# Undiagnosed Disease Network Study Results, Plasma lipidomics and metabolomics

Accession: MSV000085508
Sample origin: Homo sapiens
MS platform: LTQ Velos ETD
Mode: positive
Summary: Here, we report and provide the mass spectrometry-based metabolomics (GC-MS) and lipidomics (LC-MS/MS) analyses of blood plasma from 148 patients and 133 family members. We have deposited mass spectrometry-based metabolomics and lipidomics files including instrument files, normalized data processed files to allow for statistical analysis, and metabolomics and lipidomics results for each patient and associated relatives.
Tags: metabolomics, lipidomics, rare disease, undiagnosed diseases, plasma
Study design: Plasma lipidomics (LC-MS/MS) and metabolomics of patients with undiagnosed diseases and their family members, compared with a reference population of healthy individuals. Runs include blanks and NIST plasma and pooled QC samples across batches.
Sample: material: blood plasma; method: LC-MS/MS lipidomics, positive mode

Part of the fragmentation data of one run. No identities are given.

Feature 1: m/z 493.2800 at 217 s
```text
475.397;999
474.550;743
433.271;405
476.259;279
405.427;198
363.192;181
447.287;168
431.284;150
435.229;144
321.178;123
393.174;119
457.414;118
458.386;112
281.191;108
419.327;97
123.115;91
319.228;85
323.290;82
```

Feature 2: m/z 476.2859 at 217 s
```text
459.297;999
460.259;565
416.978;200
458.358;146
419.207;136
441.480;121
442.314;98
347.141;82
123.131;75
431.274;74
157.110;71
400.277;68
113.081;65
291.177;64
399.180;61
363.191;52
379.074;49
377.228;49
```

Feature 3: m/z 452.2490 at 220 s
```text
434.252;999
396.114;938
388.221;787
395.063;715
433.354;530
113.046;409
435.311;395
99.037;337
123.113;254
387.215;194
97.088;172
392.155;167
157.009;165
111.053;121
417.232;108
322.176;100
418.253;99
101.122;95
```

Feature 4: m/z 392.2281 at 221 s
```text
375.213;999
374.299;464
357.197;389
157.130;286
113.075;281
99.071;279
373.446;181
115.060;176
149.146;164
97.064;154
111.113;110
123.092;96
332.241;95
356.321;89
127.089;89
280.157;87
329.167;86
315.281;86
```

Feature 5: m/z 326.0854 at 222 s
```text
309.256;999
307.229;811
283.188;555
308.305;546
265.227;544
266.161;476
290.210;438
237.158;329
238.172;317
298.358;233
279.207;214
207.125;190
158.096;189
195.165;179
209.200;177
248.169;173
253.300;170
169.062;167
```

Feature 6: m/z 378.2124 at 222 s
```text
361.148;999
115.054;856
360.240;645
157.093;630
113.016;569
99.031;531
101.121;472
141.053;376
123.046;323
111.048;318
248.241;317
318.209;303
342.982;266
359.404;162
109.119;137
142.084;135
159.106;123
171.107;113
```

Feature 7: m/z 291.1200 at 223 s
```text
273.173;999
274.145;397
233.092;135
255.086;127
231.210;121
245.211;119
227.036;99
263.174;76
228.083;74
272.234;63
163.096;58
215.147;58
170.178;58
249.192;55
213.203;44
123.144;44
137.127;43
209.106;42
```

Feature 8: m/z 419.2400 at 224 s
```text
401.276;999
402.229;482
359.206;218
383.340;174
384.262;167
275.166;148
127.055;107
345.206;85
375.233;81
321.040;80
410.681;79
289.210;78
373.279;68
377.390;66
342.197;66
271.158;66
400.372;65
305.237;65
```

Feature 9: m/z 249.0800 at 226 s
```text
231.104;999
132.122;975
118.083;281
189.230;230
207.125;181
191.134;178
203.189;171
187.221;138
213.173;106
221.140;103
161.140;86
153.152;70
175.206;65
137.075;56
139.119;53
113.091;52
121.099;48
177.089;48
```

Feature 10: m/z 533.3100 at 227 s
```text
515.189;999
524.798;701
516.243;638
498.385;364
473.176;332
403.171;298
475.309;265
497.374;197
501.312;167
435.017;105
445.373;104
419.115;93
469.285;91
456.221;89
457.393;88
443.020;88
405.294;88
459.334;83
```

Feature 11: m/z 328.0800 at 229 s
```text
310.270;999
311.316;966
309.326;616
252.023;437
155.127;345
240.152;344
239.228;264
308.208;222
85.108;202
281.179;172
123.098;166
169.975;159
286.315;152
121.039;135
249.115;132
253.270;126
267.029;124
200.988;98
```

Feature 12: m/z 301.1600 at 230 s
```text
283.159;999
284.152;299
240.302;287
255.197;284
241.224;197
259.191;149
265.209;137
213.046;103
243.188;100
123.135;99
203.216;80
223.206;64
197.215;62
173.189;59
227.175;56
187.190;55
101.134;52
171.204;51
```

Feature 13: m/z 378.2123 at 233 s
```text
360.424;999
361.155;953
99.102;793
113.048;552
157.083;550
115.078;544
97.049;460
248.171;345
123.072;324
343.188;287
342.139;234
141.096;225
95.120;207
318.208;200
137.059;193
231.273;147
171.113;143
159.079;136
```

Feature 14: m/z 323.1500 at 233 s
```text
305.222;999
263.137;225
265.191;170
277.212;159
306.250;134
304.380;122
287.203;102
123.093;97
253.176;97
179.150;96
209.214;90
223.116;86
235.199;86
193.170;62
281.257;57
249.146;53
207.207;46
295.271;44
```

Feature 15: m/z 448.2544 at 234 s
```text
431.285;999
430.425;441
413.153;415
318.167;408
392.020;390
169.080;285
123.065;188
429.352;183
157.117;175
99.067;170
371.194;155
115.065;150
113.036;144
97.028;140
141.161;138
109.130;133
412.102;120
111.084;100
```

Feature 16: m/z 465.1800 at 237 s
```text
433.176;999
387.189;639
409.133;570
447.308;77
331.154;46
377.064;44
```

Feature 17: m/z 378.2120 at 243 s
```text
361.164;999
99.068;988
115.066;791
157.109;629
113.100;605
360.233;588
343.285;515
123.125;399
141.052;346
248.192;329
111.147;321
142.183;267
101.130;252
322.173;244
109.130;243
137.127;243
139.147;232
185.190;202
```

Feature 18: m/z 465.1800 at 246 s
```text
433.170;999
387.202;600
409.122;506
331.155;47
```

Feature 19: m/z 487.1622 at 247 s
```text
244.217;999
469.279;108
470.286;57
431.168;40
```

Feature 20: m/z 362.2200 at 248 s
```text
345.131;999
344.201;269
113.078;221
98.995;201
157.089;156
118.067;150
97.071;118
101.131;115
327.211;105
115.143;88
111.100;71
141.089;64
285.100;56
123.067;55
232.182;51
302.147;47
217.036;46
131.102;45
```

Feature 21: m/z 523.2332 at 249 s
```text
465.143;999
463.126;218
505.363;217
504.604;130
435.288;85
337.097;53
351.183;50
322.900;49
419.453;49
293.099;47
491.216;45
393.213;44
253.092;43
365.131;42
```

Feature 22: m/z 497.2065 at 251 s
```text
419.261;999
465.237;535
401.273;445
479.239;278
447.233;236
197.097;134
441.222;48
```

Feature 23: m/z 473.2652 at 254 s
```text
455.300;999
456.236;646
413.270;207
415.210;179
437.271;158
438.260;158
427.260;150
454.298;148
283.151;143
230.204;132
343.207;121
409.277;115
267.144;106
369.256;101
397.251;95
399.310;94
375.052;93
227.146;92
```

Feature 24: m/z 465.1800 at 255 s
```text
433.188;999
387.205;660
409.152;446
331.181;46
```

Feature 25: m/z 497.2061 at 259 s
```text
419.176;999
465.137;481
401.202;400
479.174;247
447.148;224
197.004;120
441.153;51
440.142;45
```

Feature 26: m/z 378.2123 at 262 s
```text
361.191;999
322.076;945
157.139;637
99.048;574
97.109;496
360.250;422
321.117;407
113.121;404
141.107;327
248.245;270
147.043;231
101.119;216
318.262;209
343.189;202
111.119;196
348.194;179
142.156;120
155.109;114
```

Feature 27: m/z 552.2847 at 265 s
```text
465.169;999
534.430;109
535.343;81
533.397;63
493.319;61
517.324;54
```

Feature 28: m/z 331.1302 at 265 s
```text
275.016;999
175.022;682
231.050;435
313.212;106
83.078;89
227.016;86
181.045;70
101.044;45
```

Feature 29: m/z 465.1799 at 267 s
```text
433.201;999
387.220;612
409.136;273
331.164;44
```

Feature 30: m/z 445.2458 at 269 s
```text
427.375;999
429.169;766
428.327;527
436.841;379
183.138;236
313.151;174
410.272;167
329.139;154
333.168;135
315.348;131
357.337;115
241.233;112
399.295;111
400.330;87
382.279;87
386.457;84
363.311;81
408.768;79
```

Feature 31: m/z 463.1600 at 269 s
```text
407.102;999
463.164;294
351.040;199
275.008;150
```

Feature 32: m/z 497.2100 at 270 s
```text
245.094;999
401.209;517
197.058;514
440.132;498
370.186;391
301.156;355
195.042;330
189.031;208
441.134;190
314.124;180
97.005;180
419.220;160
196.045;129
439.129;129
241.063;127
447.170;116
181.026;102
371.189;89
```

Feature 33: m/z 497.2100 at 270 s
```text
419.197;999
440.142;640
465.179;502
401.200;459
479.242;293
441.144;273
447.180;238
439.109;160
197.125;139
370.213;71
466.158;55
409.253;46
```

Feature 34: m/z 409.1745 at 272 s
```text
377.105;999
331.197;598
391.305;485
349.221;127
351.303;80
373.379;74
390.314;73
363.268;69
321.221;54
245.150;48
353.174;48
295.156;41
```

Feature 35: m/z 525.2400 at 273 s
```text
466.227;999
465.251;993
467.199;870
483.273;739
507.290;371
395.183;265
437.238;188
281.164;151
279.200;146
237.221;140
339.258;138
419.255;136
295.158;134
323.239;130
353.325;129
479.357;127
506.479;124
351.302;116
```

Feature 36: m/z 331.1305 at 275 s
```text
275.061;999
175.005;745
231.029;421
313.274;126
181.039;99
83.039;86
227.049;82
101.087;54
```

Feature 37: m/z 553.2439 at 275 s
```text
495.199;999
535.406;131
465.246;106
466.203;72
493.247;56
423.269;48
```

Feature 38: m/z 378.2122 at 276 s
```text
361.163;999
360.289;557
98.984;496
115.097;448
97.106;363
157.024;336
248.056;292
113.109;262
101.057;236
343.199;231
123.128;163
141.065;161
318.103;141
142.119;135
322.072;119
332.317;114
109.117;108
159.202;100
```

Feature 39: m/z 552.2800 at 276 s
```text
465.145;999
534.464;316
535.392;218
492.325;139
533.422;125
494.345;87
517.387;84
323.314;78
437.459;75
516.344;72
309.214;72
157.080;57
493.298;55
392.318;54
425.310;53
429.511;53
491.264;53
480.245;52
```

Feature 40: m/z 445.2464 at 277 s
```text
427.507;999
428.339;573
429.225;461
403.258;440
385.372;362
168.987;326
285.170;270
436.817;175
369.402;170
313.216;163
327.060;161
387.318;152
227.170;146
299.687;139
417.272;134
340.406;127
401.255;123
201.188;121
```

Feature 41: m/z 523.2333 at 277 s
```text
465.311;999
505.505;195
504.549;125
393.299;108
337.210;84
463.244;81
323.212;49
464.376;47
423.363;47
512.011;46
435.154;45
487.190;45
```

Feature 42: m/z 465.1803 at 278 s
```text
433.159;999
387.208;716
409.128;331
331.150;54
```

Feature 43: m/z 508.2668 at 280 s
```text
122.067;999
489.431;136
490.319;93
491.288;84
```

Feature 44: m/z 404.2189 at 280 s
```text
387.204;999
386.393;254
369.214;153
99.099;114
330.219;111
123.099;71
157.074;60
113.138;55
351.166;49
97.068;48
243.109;41
115.124;41
327.216;41
```

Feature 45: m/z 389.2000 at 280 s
```text
333.136;999
389.198;392
332.134;287
```

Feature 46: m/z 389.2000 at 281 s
```text
333.139;999
332.192;651
331.205;133
```

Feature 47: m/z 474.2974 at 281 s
```text
457.250;999
387.167;456
439.325;265
456.248;253
455.239;133
397.287;79
438.300;75
437.405;69
123.049;61
283.151;60
429.224;53
227.170;52
423.221;52
414.348;49
385.259;43
181.100;42
169.086;42
153.114;41
```

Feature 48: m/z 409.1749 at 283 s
```text
391.295;999
349.277;324
373.379;162
390.334;161
363.308;127
179.174;117
279.312;109
335.355;103
281.301;100
237.115;89
295.286;89
392.080;80
267.270;80
351.308;78
193.103;75
309.227;73
239.167;73
374.228;71
```

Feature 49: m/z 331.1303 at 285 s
```text
275.037;999
174.977;657
231.100;320
313.223;144
227.043;93
181.144;51
314.226;42
```

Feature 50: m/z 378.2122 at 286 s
```text
360.294;999
361.245;814
97.082;544
99.057;540
115.145;474
157.096;462
343.090;450
248.217;424
113.118;401
123.115;325
101.091;287
141.104;226
342.097;204
359.245;179
318.267;161
95.111;144
327.226;128
159.168;107
```

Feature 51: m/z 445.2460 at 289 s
```text
427.377;999
429.199;956
428.299;935
436.903;396
410.333;359
409.456;247
399.399;151
347.292;151
385.112;143
197.099;113
331.294;110
329.069;108
357.332;107
265.988;105
263.247;104
271.191;100
275.179;98
325.374;95
```

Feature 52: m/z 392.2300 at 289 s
```text
375.193;999
374.294;914
357.245;384
157.013;377
113.140;372
99.071;303
373.297;292
148.995;253
97.071;209
115.033;152
111.117;137
332.298;134
280.225;132
150.074;128
329.253;120
169.204;119
167.066;116
127.102;113
```

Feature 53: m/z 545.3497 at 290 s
```text
527.208;999
528.234;502
509.461;236
485.146;169
510.282;159
487.405;147
415.278;135
501.311;128
469.550;116
513.376;107
471.343;105
355.185;94
341.252;84
267.174;84
537.379;84
283.101;83
195.178;83
492.384;80
```

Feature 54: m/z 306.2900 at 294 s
```text
289.140;999
288.226;533
243.190;177
271.217;164
157.118;108
264.301;90
207.195;88
248.211;85
246.300;62
270.246;59
187.176;56
260.265;55
124.058;53
255.181;50
261.284;46
169.149;44
113.098;42
```

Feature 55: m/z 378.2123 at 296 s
```text
360.269;999
361.119;763
99.098;718
113.088;612
97.063;512
157.082;462
115.084;436
123.068;420
343.130;366
248.077;353
141.062;329
111.024;312
318.077;268
101.042;258
359.295;164
125.072;154
231.098;143
159.127;143
```

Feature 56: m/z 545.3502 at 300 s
```text
527.432;999
528.379;819
487.091;451
510.354;297
415.338;287
485.298;253
509.286;250
526.702;241
355.198;173
457.395;172
357.261;163
341.276;149
371.187;128
468.486;126
471.413;122
469.378;120
513.396;120
431.330;120
```

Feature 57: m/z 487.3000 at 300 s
```text
375.172;999
431.235;237
319.109;122
```

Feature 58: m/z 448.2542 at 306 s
```text
431.211;999
430.325;411
413.279;345
169.064;259
429.367;242
318.208;230
99.041;218
157.030;142
115.146;136
371.267;127
113.122;125
403.245;123
123.038;121
187.070;111
97.102;95
141.074;86
204.144;85
388.238;82
```

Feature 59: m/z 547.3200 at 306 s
```text
529.403;999
528.609;687
530.329;556
417.271;218
487.309;153
511.473;151
512.336;137
538.029;126
489.366;119
449.155;106
503.344;87
473.354;74
267.159;72
459.301;71
485.324;62
482.020;58
447.350;56
374.224;56
```

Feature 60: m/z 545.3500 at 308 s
```text
527.255;999
528.346;529
489.172;276
485.162;265
415.231;194
510.279;188
509.380;152
468.447;139
487.453;138
469.436;122
323.241;119
499.448;104
457.345;104
486.590;102
313.337;98
482.280;92
355.164;88
255.183;79
```
